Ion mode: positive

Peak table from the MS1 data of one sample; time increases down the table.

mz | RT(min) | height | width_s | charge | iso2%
555.569 | 16.38 | 1.9e1 | 6 | - | -
570.610 | 16.38 | 1.9e1 | 5 | - | -
453.785 | 16.38 | 1.0e1 | 4 | - | -
149.937 | 16.38 | 8.5e0 | 5 | - | -
564.565 | 16.39 | 4.7e1 | 11 | - | -
582.611 | 16.39 | 4.5e1 | 8 | - | -
554.575 | 16.39 | 4.2e1 | 3 | - | -
660.648 | 16.39 | 3.7e1 | 9 | - | -
647.620 | 16.39 | 3.0e1 | 4 | - | -
184.987 | 16.39 | 3.0e1 | 5 | - | -
591.580 | 16.39 | 2.8e1 | 9 | - | -
551.534 | 16.39 | 2.4e1 | 4 | - | -
507.479 | 16.39 | 1.3e1 | 3 | - | -
526.421 | 16.39 | 1.2e1 | 3 | - | -
173.082 | 16.39 | 9.1e0 | 3 | - | -
580.585 | 16.40 | 5.1e1 | 6 | - | -
621.627 | 16.40 | 3.4e1 | 3 | - | -
674.669 | 16.40 | 3.3e1 | 5 | 1 | -
556.579 | 16.40 | 2.0e1 | 5 | - | -
508.503 | 16.40 | 2.0e1 | 3 | - | -
149.023 | 16.40 | 1.0e1 | 4 | - | -
338.350 | 16.41 | 6.1e1 | 10 | - | -
592.587 | 16.41 | 5.8e1 | 9 | - | -
578.581 | 16.41 | 5.5e1 | 3 | - | -
611.188 | 16.41 | 4.5e1 | 7 | - | -
589.558 | 16.41 | 3.1e1 | 3 | - | -
618.593 | 16.41 | 4.1e1 | 5 | - | -
182.200 | 16.41 | 2.2e1 | 5 | - | -
724.677 | 16.41 | 1.8e1 | 7 | - | -
536.522 | 16.42 | 3.7e1 | 11 | - | -
649.644 | 16.42 | 2.4e1 | 5 | - | -
182.974 | 16.42 | 2.0e1 | 3 | - | -
542.578 | 16.42 | 1.8e1 | 6 | - | -
710.684 | 16.42 | 1.6e1 | 6 | - | -
136.030 | 16.42 | 1.5e1 | 9 | - | -
599.540 | 16.42 | 1.5e1 | 6 | - | -
708.736 | 16.42 | 1.1e1 | 3 | - | -
550.531 | 16.43 | 4.1e1 | 3 | - | -
579.564 | 16.43 | 3.5e1 | 6 | - | -
648.653 | 16.43 | 3.3e1 | 3 | - | -
588.555 | 16.43 | 3.0e1 | 9 | - | -
601.536 | 16.43 | 2.2e1 | 5 | - | -
788.608 | 16.43 | 1.9e1 | 4 | - | -
559.497 | 16.43 | 1.9e1 | 5 | - | -
639.214 | 16.43 | 1.7e1 | 3 | - | -
533.492 | 16.43 | 1.6e1 | 5 | - | -
186.993 | 16.43 | 1.3e1 | 4 | - | -
606.608 | 16.44 | 5.0e1 | 14 | - | -
538.546 | 16.44 | 4.3e1 | 6 | - | -
549.530 | 16.44 | 2.3e1 | 8 | - | -
626.661 | 16.44 | 1.9e1 | 4 | - | -
557.497 | 16.44 | 1.4e1 | 5 | - | -
616.593 | 16.45 | 4.3e1 | 7 | - | -
146.987 | 16.45 | 4.0e1 | 33 | - | -
595.611 | 16.45 | 3.8e1 | 8 | - | -
553.569 | 16.45 | 2.8e1 | 4 | - | -
635.630 | 16.45 | 2.7e1 | 5 | - | -
141.962 | 16.45 | 2.0e1 | 5 | - | -
113.019 | 16.45 | 9.1e0 | 6 | - | -
614.561 | 16.46 | 3.0e1 | 7 | - | -
184.991 | 16.46 | 2.6e1 | 13 | - | -
575.543 | 16.46 | 2.3e1 | 5 | - | -
686.671 | 16.46 | 2.0e1 | 6 | - | -
650.662 | 16.46 | 3.7e1 | 9 | - | -
524.525 | 16.46 | 3.6e1 | 6 | - | -
607.593 | 16.46 | 3.4e1 | 5 | - | -
637.652 | 16.46 | 2.6e1 | 6 | - | -
338.356 | 16.47 | 5.4e1 | 5 | - | -
623.643 | 16.47 | 3.0e1 | 5 | - | -
535.512 | 16.47 | 1.9e1 | 5 | - | -
149.029 | 16.47 | 1.7e1 | 4 | - | -
681.698 | 16.47 | 1.6e1 | 4 | - | -
557.594 | 16.47 | 1.2e1 | 5 | - | -
723.691 | 16.47 | 9.3e0 | 3 | - | -
568.588 | 16.48 | 4.9e1 | 16 | - | -
578.570 | 16.48 | 4.8e1 | 15 | - | -
562.534 | 16.48 | 3.4e1 | 17 | - | -
534.504 | 16.48 | 2.4e1 | 6 | - | -
521.489 | 16.48 | 1.8e1 | 5 | - | -
504.450 | 16.48 | 1.5e1 | 6 | - | -
570.470 | 16.48 | 1.5e1 | 4 | - | -
749.549 | 16.48 | 9.4e0 | 5 | - | -
545.497 | 16.48 | 9.1e0 | 5 | - | -
563.541 | 16.49 | 2.5e1 | 6 | - | -
586.543 | 16.49 | 2.3e1 | 8 | - | -
111.527 | 16.49 | 1.2e1 | 4 | - | -
580.586 | 16.50 | 5.2e1 | 4 | - | -
582.603 | 16.50 | 5.1e1 | 5 | - | -
634.649 | 16.50 | 3.8e1 | 3 | - | -
243.893 | 16.50 | 1.7e1 | 4 | - | -
555.583 | 16.50 | 1.5e1 | 4 | - | -
593.583 | 16.51 | 4.1e1 | 5 | - | -
522.513 | 16.51 | 2.8e1 | 3 | - | -
656.586 | 16.51 | 2.4e1 | 4 | - | -
105.961 | 16.51 | 1.9e1 | 6 | - | -
621.634 | 16.52 | 3.0e1 | 6 | - | -
603.569 | 16.52 | 2.8e1 | 3 | - | -
617.582 | 16.52 | 2.7e1 | 7 | - | -
565.563 | 16.52 | 2.5e1 | 3 | - | -
716.704 | 16.52 | 2.5e1 | 7 | - | -
647.628 | 16.52 | 2.5e1 | 8 | - | -
629.591 | 16.52 | 1.9e1 | 6 | - | -
681.585 | 16.52 | 1.6e1 | 4 | - | -
678.697 | 16.52 | 2.9e1 | 8 | - | -
575.513 | 16.52 | 2.4e1 | 3 | - | -
564.551 | 16.53 | 4.5e1 | 9 | - | -
660.648 | 16.53 | 2.9e1 | 3 | - | -
136.029 | 16.53 | 1.6e1 | 6 | - | -
494.481 | 16.53 | 1.4e1 | 6 | - | -
393.315 | 16.53 | 1.1e1 | 4 | - | -
142.107 | 16.53 | 9.6e0 | 5 | - | -
589.547 | 16.54 | 2.4e1 | 3 | - | -
569.587 | 16.54 | 1.8e1 | 6 | - | -
720.740 | 16.54 | 1.8e1 | 5 | - | -
712.690 | 16.54 | 1.5e1 | 4 | - | -
493.459 | 16.54 | 1.3e1 | 4 | - | -
632.618 | 16.55 | 4.6e1 | 6 | - | -
604.586 | 16.56 | 5.0e1 | 15 | - | -
622.637 | 16.56 | 4.7e1 | 6 | - | -
534.495 | 16.56 | 2.3e1 | 4 | - | -
692.682 | 16.57 | 3.0e1 | 5 | - | -
577.552 | 16.57 | 2.6e1 | 8 | - | -
553.558 | 16.57 | 2.4e1 | 6 | - | -
612.539 | 16.57 | 2.2e1 | 6 | - | -
443.336 | 16.57 | 1.7e1 | 3 | - | -
684.642 | 16.57 | 2.1e1 | 5 | - | -
571.483 | 16.57 | 1.6e1 | 8 | - | -
594.604 | 16.58 | 5.4e1 | 23 | - | -
538.538 | 16.58 | 4.7e1 | 4 | - | -
522.499 | 16.58 | 2.7e1 | 5 | - | -
537.530 | 16.58 | 2.4e1 | 5 | - | -
585.511 | 16.58 | 1.5e1 | 4 | - | -
675.649 | 16.59 | 2.3e1 | 4 | - | -
112.017 | 16.59 | 2.0e1 | 5 | - | -
533.485 | 16.59 | 1.9e1 | 9 | - | -
498.515 | 16.59 | 1.8e1 | 19 | - | -
129.996 | 16.59 | 1.2e1 | 9 | - | -
634.629 | 16.60 | 4.9e1 | 6 | - | -
552.552 | 16.60 | 4.3e1 | 6 | - | -
182.194 | 16.60 | 3.4e1 | 8 | - | -
565.565 | 16.60 | 2.8e1 | 2 | - | -
143.967 | 16.60 | 2.4e1 | 7 | - | -
601.553 | 16.60 | 2.1e1 | 3 | - | -
584.633 | 16.60 | 1.5e1 | 3 | - | -
541.563 | 16.60 | 1.5e1 | 5 | - | -
689.679 | 16.60 | 1.5e1 | 3 | - | -
480.465 | 16.60 | 9.1e0 | 6 | - | -
596.606 | 16.61 | 4.1e1 | 5 | - | -
510.505 | 16.61 | 2.0e1 | 4 | - | -
562.547 | 16.62 | 3.2e1 | 9 | - | -
617.573 | 16.62 | 2.6e1 | 4 | - | -
670.623 | 16.62 | 2.4e1 | 9 | - | -
539.550 | 16.62 | 2.3e1 | 5 | - | -
576.560 | 16.63 | 3.4e1 | 8 | - | -
649.650 | 16.63 | 3.2e1 | 4 | - | -
547.504 | 16.63 | 2.0e1 | 6 | - | -
612.634 | 16.63 | 1.9e1 | 4 | - | -
611.620 | 16.63 | 1.9e1 | 4 | - | -
721.617 | 16.63 | 1.6e1 | 3 | - | -
157.091 | 16.63 | 9.7e0 | 6 | - | -
590.570 | 16.63 | 3.9e1 | 9 | - | -
591.560 | 16.63 | 2.5e1 | 4 | - | -
540.558 | 16.63 | 2.5e1 | 8 | - | -
103.973 | 16.63 | 1.3e1 | 6 | - | -
805.553 | 16.64 | 2.8e1 | 3 | - | -
662.646 | 16.64 | 2.7e1 | 3 | - | -
528.556 | 16.64 | 1.7e1 | 8 | - | -
718.732 | 16.64 | 1.6e1 | 8 | - | -
167.040 | 16.65 | 5.3e1 | 4 | - | -
338.351 | 16.65 | 4.8e1 | 10 | - | -
436.353 | 16.65 | 4.7e1 | 6 | - | -
536.523 | 16.65 | 2.6e1 | 5 | - | -
656.608 | 16.66 | 1.9e1 | 5 | - | -
531.418 | 16.66 | 1.5e1 | 4 | - | -
647.646 | 16.67 | 2.4e1 | 5 | - | -
587.535 | 16.67 | 1.9e1 | 6 | - | -
546.510 | 16.67 | 1.7e1 | 4 | - | -
603.581 | 16.68 | 2.1e1 | 5 | - | -
507.459 | 16.68 | 1.4e1 | 4 | - | -
608.620 | 16.68 | 4.8e1 | 5 | - | -
678.686 | 16.68 | 3.8e1 | 3 | - | -
538.532 | 16.68 | 3.4e1 | 3 | - | -
550.543 | 16.68 | 3.3e1 | 5 | - | -
563.539 | 16.68 | 2.2e1 | 5 | - | -
518.478 | 16.68 | 1.3e1 | 5 | - | -
606.613 | 16.69 | 5.4e1 | 6 | - | -
136.022 | 16.69 | 1.8e1 | 5 | - | -
601.532 | 16.69 | 1.5e1 | 5 | - | -
339.359 | 16.69 | 1.0e1 | 4 | - | -
629.581 | 16.70 | 2.1e1 | 8 | - | -
630.595 | 16.71 | 2.6e1 | 3 | - | -
567.565 | 16.71 | 2.5e1 | 9 | - | -
479.437 | 16.71 | 1.2e1 | 6 | - | -
564.558 | 16.72 | 4.3e1 | 15 | 1 | -
582.600 | 16.72 | 4.0e1 | 12 | - | -
638.667 | 16.72 | 3.5e1 | 6 | - | -
586.538 | 16.72 | 1.7e1 | 7 | - | -
514.528 | 16.72 | 1.3e1 | 6 | - | -
617.585 | 16.73 | 2.8e1 | 5 | - | -
642.602 | 16.73 | 2.4e1 | 4 | - | -
